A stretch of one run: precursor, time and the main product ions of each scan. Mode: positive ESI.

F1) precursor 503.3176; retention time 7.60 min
MZ | rel. int.
107.079 | 8
139.034 | 9
325.271 | 8
439.325 | 9
470.323 | 9
500.301 | 10
501.298 | 10
501.373 | 18
501.807 | 8
503.318 | 100

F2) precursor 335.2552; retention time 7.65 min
MZ | rel. int.
133.875 | 8
212.833 | 6
222.078 | 5
236.190 | 6
282.969 | 5
289.884 | 6
297.841 | 6
319.208 | 5
333.172 | 6
335.255 | 100

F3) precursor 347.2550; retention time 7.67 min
MZ | rel. int.
127.871 | 5
180.936 | 5
225.254 | 5
268.124 | 5
285.883 | 6
289.163 | 6
303.161 | 5
340.937 | 6
345.240 | 25
347.255 | 100

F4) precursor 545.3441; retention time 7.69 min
MZ | rel. int.
123.043 | 24
167.072 | 12
211.095 | 10
301.040 | 11
311.141 | 22
417.953 | 11
514.300 | 11
531.494 | 11
543.816 | 13
545.341 | 100

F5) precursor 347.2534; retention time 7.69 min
MZ | rel. int.
139.127 | 7
174.834 | 8
253.250 | 10
280.931 | 8
291.289 | 9
304.222 | 6
331.076 | 6
343.230 | 7
345.240 | 13
347.254 | 100

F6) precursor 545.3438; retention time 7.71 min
MZ | rel. int.
123.042 | 60
124.049 | 15
176.120 | 15
243.179 | 15
287.193 | 23
311.146 | 19
370.238 | 15
475.319 | 15
541.442 | 21
545.344 | 100

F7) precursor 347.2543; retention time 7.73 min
MZ | rel. int.
101.974 | 4
105.133 | 4
133.095 | 5
247.099 | 4
302.870 | 4
303.248 | 5
317.844 | 5
337.904 | 4
345.238 | 12
347.256 | 100

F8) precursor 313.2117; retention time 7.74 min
MZ | rel. int.
82.119 | 18
109.098 | 22
133.100 | 19
153.064 | 17
157.097 | 21
239.229 | 19
246.146 | 15
248.233 | 17
267.236 | 23
313.210 | 100

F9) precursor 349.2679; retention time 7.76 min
MZ | rel. int.
104.886 | 9
137.153 | 8
158.199 | 9
227.158 | 7
287.275 | 7
289.973 | 8
302.205 | 10
331.261 | 9
347.258 | 100
347.306 | 9

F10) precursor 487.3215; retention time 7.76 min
MZ | rel. int.
158.966 | 89
226.948 | 39
351.225 | 41
411.198 | 36
441.280 | 42
450.779 | 39
485.302 | 51
485.323 | 41
485.349 | 52
487.321 | 100

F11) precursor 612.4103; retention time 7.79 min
MZ | rel. int.
140.099 | 23
158.961 | 22
239.087 | 21
257.241 | 26
334.176 | 21
347.276 | 22
360.258 | 23
361.211 | 20
587.321 | 21
612.409 | 100

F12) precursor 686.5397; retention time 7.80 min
MZ | rel. int.
226.957 | 32
237.119 | 27
315.160 | 33
405.208 | 25
479.174 | 28
497.384 | 28
603.484 | 30
617.332 | 100
623.287 | 27
684.634 | 25

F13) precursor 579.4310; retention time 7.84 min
MZ | rel. int.
203.115 | 21
264.221 | 17
298.160 | 19
302.221 | 18
311.257 | 18
341.212 | 17
371.238 | 28
437.287 | 17
577.378 | 21
579.431 | 100

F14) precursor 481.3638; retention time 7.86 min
MZ | rel. int.
173.106 | 10
257.119 | 11
310.243 | 15
323.275 | 10
350.298 | 11
376.229 | 11
478.795 | 13
479.249 | 10
479.361 | 24
481.365 | 100

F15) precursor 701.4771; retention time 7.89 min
MZ | rel. int.
158.962 | 36
224.037 | 26
371.223 | 30
373.285 | 24
663.903 | 32
668.404 | 24
697.544 | 25
698.447 | 25
698.827 | 27
701.484 | 100

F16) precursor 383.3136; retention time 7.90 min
MZ | rel. int.
137.130 | 11
154.004 | 8
199.012 | 9
311.858 | 8
325.214 | 8
340.195 | 10
340.345 | 8
368.387 | 8
381.301 | 14
383.311 | 100

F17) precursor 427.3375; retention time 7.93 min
MZ | rel. int.
212.160 | 6
226.971 | 6
275.943 | 8
283.144 | 7
298.250 | 6
358.168 | 7
371.100 | 7
389.276 | 6
425.285 | 11
427.337 | 100

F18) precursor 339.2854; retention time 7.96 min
MZ | rel. int.
219.213 | 16
253.266 | 24
293.252 | 15
303.296 | 19
321.320 | 13
327.018 | 15
337.103 | 25
337.231 | 12
337.275 | 13
339.283 | 100

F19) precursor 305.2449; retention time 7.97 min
MZ | rel. int.
88.081 | 15
213.071 | 19
219.201 | 12
247.136 | 12
285.224 | 15
303.224 | 16
305.245 | 100

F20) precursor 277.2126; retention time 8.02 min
MZ | rel. int.
228.169 | 100
240.181 | 49
261.188 | 80

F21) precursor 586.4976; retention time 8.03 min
MZ | rel. int.
263.240 | 15
312.255 | 15
315.228 | 100
316.229 | 26
330.256 | 13
532.475 | 12
568.499 | 24
569.506 | 18
583.550 | 21
584.551 | 18

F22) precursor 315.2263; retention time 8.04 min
MZ | rel. int.
139.151 | 10
163.174 | 11
169.097 | 10
193.790 | 8
200.032 | 11
215.203 | 8
222.742 | 8
272.274 | 10
280.841 | 8
315.224 | 100

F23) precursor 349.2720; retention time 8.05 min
MZ | rel. int.
138.106 | 7
180.915 | 8
237.222 | 7
251.129 | 9
280.774 | 9
286.748 | 7
291.272 | 8
347.127 | 7
347.260 | 11
349.272 | 100

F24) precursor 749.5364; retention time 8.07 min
MZ | rel. int.
242.921 | 11
246.105 | 11
271.147 | 11
550.842 | 14
716.451 | 13
726.432 | 17
728.687 | 13
733.374 | 16
747.538 | 13
749.531 | 100

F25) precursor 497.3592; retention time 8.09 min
MZ | rel. int.
226.952 | 34
381.277 | 47
382.274 | 41
395.294 | 23
430.902 | 14
440.320 | 19
455.138 | 16
466.316 | 26
466.821 | 15
497.356 | 100

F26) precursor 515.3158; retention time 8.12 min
MZ | rel. int.
226.951 | 12
308.252 | 12
319.183 | 11
381.274 | 28
423.333 | 12
451.202 | 13
454.115 | 13
471.310 | 10
513.349 | 65
515.318 | 100

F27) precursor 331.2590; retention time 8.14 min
MZ | rel. int.
161.139 | 25
219.856 | 26
263.119 | 24
315.234 | 26
329.242 | 23
331.260 | 100

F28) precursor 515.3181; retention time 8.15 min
MZ | rel. int.
280.747 | 34
293.215 | 36
341.223 | 32
381.276 | 34
401.748 | 38
430.294 | 33
512.344 | 38
513.276 | 46
513.360 | 80
515.317 | 100

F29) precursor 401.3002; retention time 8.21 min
MZ | rel. int.
159.848 | 16
208.184 | 22
271.133 | 22
314.189 | 16
341.252 | 15
353.242 | 18
363.251 | 17
366.338 | 17
399.202 | 18
401.303 | 100

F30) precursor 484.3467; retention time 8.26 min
MZ | rel. int.
82.092 | 38
185.955 | 33
214.155 | 100
229.081 | 44
243.172 | 42
272.196 | 41
289.245 | 33
369.258 | 61
429.289 | 33
481.371 | 82

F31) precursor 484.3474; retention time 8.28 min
MZ | rel. int.
82.074 | 32
117.087 | 48
173.155 | 51
213.060 | 35
243.179 | 34
272.696 | 32
301.725 | 34
445.316 | 32
481.364 | 100
482.242 | 50

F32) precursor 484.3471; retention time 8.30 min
MZ | rel. int.
173.151 | 32
181.089 | 31
185.134 | 100
214.078 | 34
231.191 | 45
301.210 | 38
445.315 | 35
481.372 | 39
482.294 | 36
482.359 | 44

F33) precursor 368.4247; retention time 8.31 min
MZ | rel. int.
126.142 | 5
129.153 | 8
184.893 | 8
250.247 | 11
277.231 | 7
299.193 | 4
329.242 | 8
366.118 | 2
368.427 | 100

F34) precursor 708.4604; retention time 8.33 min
MZ | rel. int.
226.959 | 27
358.273 | 20
362.925 | 20
391.218 | 22
566.047 | 22
575.466 | 30
686.809 | 27
688.907 | 21
705.505 | 38
708.459 | 100

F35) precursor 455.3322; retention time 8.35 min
MZ | rel. int.
201.123 | 15
292.323 | 22
301.209 | 20
453.326 | 26
453.360 | 19
455.331 | 100

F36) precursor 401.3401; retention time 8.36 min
MZ | rel. int.
78.082 | 36
95.082 | 40
133.097 | 41
157.104 | 34
173.098 | 41
184.122 | 34
225.170 | 51
291.228 | 36
378.270 | 38
401.343 | 100

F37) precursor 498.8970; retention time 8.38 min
MZ | rel. int.
226.953 | 56
294.947 | 23
295.093 | 19
301.168 | 19
362.924 | 61
430.918 | 30
495.841 | 100
496.341 | 37
496.830 | 24
497.352 | 34

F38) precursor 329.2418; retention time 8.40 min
MZ | rel. int.
100.079 | 8
233.166 | 10
267.274 | 11
282.277 | 9
286.281 | 15
289.187 | 6
294.860 | 8
304.281 | 11
327.097 | 6
329.244 | 100

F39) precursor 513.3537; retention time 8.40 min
MZ | rel. int.
109.146 | 15
213.051 | 15
297.215 | 36
355.264 | 14
415.285 | 12
455.312 | 21
476.455 | 22
494.444 | 23
511.385 | 34
513.355 | 100

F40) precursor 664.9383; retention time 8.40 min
MZ | rel. int.
147.007 | 62
226.954 | 57
283.262 | 61
311.292 | 100
322.200 | 63
493.743 | 57
565.998 | 70
601.177 | 59
618.042 | 70
664.932 | 72

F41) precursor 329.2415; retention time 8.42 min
MZ | rel. int.
107.091 | 13
123.113 | 11
179.179 | 10
240.258 | 14
268.270 | 19
269.315 | 10
286.183 | 23
286.287 | 20
287.285 | 13
329.243 | 100

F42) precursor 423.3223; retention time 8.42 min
MZ | rel. int.
95.084 | 9
125.095 | 8
169.020 | 10
185.156 | 11
241.190 | 9
329.889 | 9
356.122 | 9
409.376 | 10
421.211 | 13
423.322 | 100

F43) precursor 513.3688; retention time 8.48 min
MZ | rel. int.
185.135 | 100
197.113 | 54
243.175 | 44
255.157 | 52
257.244 | 48
265.263 | 33
301.223 | 33
329.220 | 47
347.281 | 34
407.320 | 34

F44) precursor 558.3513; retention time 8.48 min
MZ | rel. int.
446.420 | 7
491.221 | 7
524.354 | 100
524.863 | 73
524.898 | 11
525.368 | 10
541.367 | 7
554.873 | 21
555.367 | 10
555.440 | 9

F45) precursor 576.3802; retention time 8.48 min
MZ | rel. int.
305.202 | 7
338.285 | 7
456.510 | 8
505.344 | 6
507.363 | 7
533.289 | 7
572.857 | 6
573.849 | 11
574.405 | 7
576.378 | 100

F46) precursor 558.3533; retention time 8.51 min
MZ | rel. int.
157.077 | 8
289.170 | 8
331.184 | 8
427.343 | 9
430.245 | 11
524.357 | 100
524.859 | 33
525.362 | 25
525.868 | 8
555.370 | 18

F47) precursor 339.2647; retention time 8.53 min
MZ | rel. int.
121.121 | 16
184.165 | 27
198.185 | 23
210.191 | 26
268.965 | 20
303.317 | 27
320.297 | 22
323.318 | 17
337.086 | 27
339.269 | 100

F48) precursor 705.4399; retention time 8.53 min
MZ | rel. int.
158.962 | 51
214.932 | 27
430.917 | 100
431.912 | 30
498.907 | 39
579.442 | 26
673.925 | 32
682.108 | 27
684.960 | 32
705.438 | 79

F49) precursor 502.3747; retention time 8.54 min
MZ | rel. int.
201.163 | 29
216.950 | 30
226.955 | 100
233.191 | 45
291.218 | 30
318.981 | 42
330.142 | 30
484.263 | 32
500.332 | 32
500.373 | 58

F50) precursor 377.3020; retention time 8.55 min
MZ | rel. int.
162.915 | 4
255.221 | 30
320.875 | 21
333.834 | 22
362.396 | 19
373.994 | 10
374.321 | 14
374.776 | 14
375.292 | 30
377.303 | 100

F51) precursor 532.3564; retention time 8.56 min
MZ | rel. int.
158.969 | 38
255.237 | 34
327.234 | 37
395.146 | 34
465.215 | 36
511.308 | 40
528.841 | 38
529.494 | 49
530.348 | 35
532.351 | 100

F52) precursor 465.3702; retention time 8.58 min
MZ | rel. int.
110.989 | 15
167.075 | 16
278.166 | 15
341.346 | 15
421.371 | 15
447.355 | 23
455.325 | 25
463.355 | 46
463.426 | 16
465.371 | 100

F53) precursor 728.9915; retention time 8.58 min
MZ | rel. int.
213.179 | 30
397.809 | 32
671.453 | 33
682.743 | 28
683.409 | 29
704.987 | 30
707.770 | 52
712.235 | 30
727.461 | 30
728.991 | 100

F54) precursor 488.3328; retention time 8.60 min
MZ | rel. int.
173.116 | 39
218.098 | 39
218.910 | 35
226.945 | 34
233.108 | 32
353.262 | 49
407.188 | 33
429.271 | 41
485.346 | 31
488.331 | 100

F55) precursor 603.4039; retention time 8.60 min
MZ | rel. int.
162.126 | 41
286.954 | 31
344.271 | 40
427.290 | 35
542.304 | 37
561.360 | 38
562.351 | 32
600.581 | 35
601.453 | 50
603.402 | 100

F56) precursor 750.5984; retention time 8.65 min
MZ | rel. int.
381.284 | 11
413.265 | 100
414.272 | 43
439.321 | 13
555.359 | 12
727.092 | 14
730.481 | 12
731.780 | 11
747.478 | 12
748.516 | 19

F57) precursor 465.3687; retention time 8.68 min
MZ | rel. int.
120.987 | 25
167.069 | 28
206.814 | 22
294.946 | 21
394.825 | 30
422.891 | 23
432.427 | 26
461.409 | 28
463.383 | 23
465.367 | 100

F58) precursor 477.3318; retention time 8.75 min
MZ | rel. int.
197.121 | 37
236.261 | 34
327.259 | 30
413.137 | 33
474.276 | 48
474.372 | 42
474.458 | 27
475.291 | 26
475.320 | 36
477.337 | 100

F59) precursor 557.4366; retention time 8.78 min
MZ | rel. int.
226.958 | 7
299.190 | 6
553.879 | 48
554.384 | 40
554.561 | 6
554.887 | 17
555.380 | 14
555.508 | 7
555.889 | 7
557.437 | 100

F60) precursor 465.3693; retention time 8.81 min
MZ | rel. int.
137.095 | 12
226.948 | 10
303.213 | 12
332.965 | 11
360.152 | 11
367.189 | 12
395.213 | 10
426.344 | 11
450.217 | 13
465.366 | 100

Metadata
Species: Homo sapiens
Mass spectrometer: maXis
Preparation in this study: Skin swabs extracted in 50% ethanol, analysed by LC-MS/MS on a Bruker maXis qTOF.
This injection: material: facial skin swab; time: day 6
Dataset: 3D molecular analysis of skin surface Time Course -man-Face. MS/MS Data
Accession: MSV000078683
